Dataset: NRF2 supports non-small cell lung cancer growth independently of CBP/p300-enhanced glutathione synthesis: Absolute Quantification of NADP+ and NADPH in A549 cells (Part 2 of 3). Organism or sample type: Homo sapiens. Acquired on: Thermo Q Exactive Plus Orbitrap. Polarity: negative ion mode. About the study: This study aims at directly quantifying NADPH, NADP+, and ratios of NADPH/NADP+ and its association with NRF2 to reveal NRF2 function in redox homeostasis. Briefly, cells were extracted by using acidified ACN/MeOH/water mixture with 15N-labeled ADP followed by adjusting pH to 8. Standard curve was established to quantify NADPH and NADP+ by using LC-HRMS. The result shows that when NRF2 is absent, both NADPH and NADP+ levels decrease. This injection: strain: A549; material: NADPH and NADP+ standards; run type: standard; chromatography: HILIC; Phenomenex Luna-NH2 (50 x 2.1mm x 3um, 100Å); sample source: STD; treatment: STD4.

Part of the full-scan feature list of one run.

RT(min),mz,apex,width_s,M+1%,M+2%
0.76,78.919,8.6e4,16,-,-
0.76,618.950,4.2e4,6,-,-
0.76,302.170,3.7e4,3,-,-
0.76,214.059,3.5e4,3,-,-
0.76,594.938,3.3e4,3,-,-
0.76,132.996,2.9e4,7,-,-
0.76,113.025,2.9e4,6,-,-
0.76,236.166,2.8e4,4,-,-
0.76,83.025,7.7e5,9,-,-
0.76,159.093,2.9e4,6,-,-
0.76,194.082,2.6e4,6,-,-
0.77,306.085,5.6e4,8,-,-
0.77,571.935,2.8e4,1,-,-
0.77,73.030,6.0e5,3,-,-
0.77,156.050,6.9e4,11,-,-
0.78,612.934,3.8e4,5,-,-
0.78,172.137,3.7e4,11,-,-
0.78,88.041,3.5e4,25,-,-
0.78,574.941,3.0e4,2,-,-
0.79,172.109,5.7e4,2,-,-
0.79,615.942,3.8e4,6,-,-
0.79,217.032,4.2e4,3,-,-
0.80,76.970,2.5e5,2,-,-
0.80,668.925,4.1e4,13,-,-
0.80,200.110,4.0e4,4,-,-
0.80,569.980,3.4e4,5,-,-
0.80,209.934,5.3e4,18,-,-
0.80,254.167,4.4e4,7,-,-
0.80,186.113,4.3e4,14,-,-
0.80,808.968,3.6e4,7,-,-
0.80,585.008,3.5e4,15,-,-
0.80,219.175,2.6e4,5,-,-
0.81,274.060,4.8e4,9,-,-
0.81,196.903,3.6e4,16,-,-
0.81,138.934,3.4e4,10,-,-
0.81,203.030,2.6e4,6,-,-
0.81,305.082,2.4e5,9,-,-
0.81,565.968,4.1e4,7,-,-
0.81,137.987,3.9e4,17,-,-
0.82,73.030,6.4e5,3,-,-
0.82,210.932,1.8e5,31,-,-
0.82,627.019,7.3e4,16,-,-
0.82,156.051,5.2e4,2,-,-
0.82,512.330,4.3e4,5,-,-
0.82,525.344,3.2e4,8,-,-
0.82,553.339,2.6e4,4,-,-
0.82,174.060,2.6e4,3,-,-
0.82,313.931,5.3e4,12,-,-
0.82,509.312,3.0e4,3,-,-
0.82,74.025,2.6e4,3,-,-
0.83,141.035,3.5e4,4,-,-
0.83,306.026,3.4e4,9,-,-
0.83,85.030,3.3e4,12,-,-
0.83,650.980,8.6e4,26,-,-
0.83,61.021,7.5e4,1,-,-
0.83,732.983,3.8e4,11,-,-
0.83,66.012,3.4e4,27,-,-
0.83,161.046,3.2e4,13,-,-
0.83,435.276,3.0e4,4,-,-
0.83,531.000,2.9e4,12,-,-
0.83,216.973,2.8e4,2,-,-
0.84,217.034,4.3e4,7,-,-
0.84,98.972,3.0e4,4,-,-
0.84,653.936,2.8e4,2,-,-
0.84,76.970,2.7e5,4,-,-
0.84,155.002,2.0e5,11,-,-
0.84,286.104,2.9e4,10,-,-
0.85,73.030,5.9e5,2,-,-
0.85,77.970,3.0e4,5,-,-
0.86,674.940,3.0e4,9,-,-
0.87,155.947,7.0e5,7,-,-
0.87,175.954,3.1e4,5,-,-
0.87,223.001,2.9e4,4,-,-
0.87,172.081,4.9e5,13,-,-
0.87,141.012,3.7e5,4,-,-
0.87,208.073,2.9e4,8,-,-
0.87,690.972,2.8e4,8,-,-
0.88,76.970,3.0e5,4,-,-
0.88,577.949,3.5e4,10,-,-
0.88,98.025,3.1e4,7,-,-
0.88,215.994,2.7e4,4,-,-
0.88,96.978,2.6e4,3,-,-
0.88,301.002,3.3e4,13,-,-
0.88,112.052,2.9e4,6,-,-
0.89,172.108,6.6e4,5,-,-
0.89,141.033,5.1e4,3,-,-
0.89,237.150,3.5e4,23,-,-
0.89,216.970,3.4e4,6,-,-
0.89,539.955,3.0e4,6,-,-
0.89,225.024,4.5e4,17,-,-
0.89,618.950,3.8e4,6,-,-
0.89,234.928,2.8e4,5,-,-
0.90,229.050,6.7e4,5,-,-
0.90,199.107,3.8e4,21,-,-
0.90,138.934,4.4e4,18,-,-
0.90,202.993,3.2e4,3,-,-
0.91,172.065,5.8e4,2,-,-
0.91,172.109,4.0e4,2,-,-
0.91,209.045,3.3e4,4,-,-
0.91,172.015,2.9e4,9,-,-
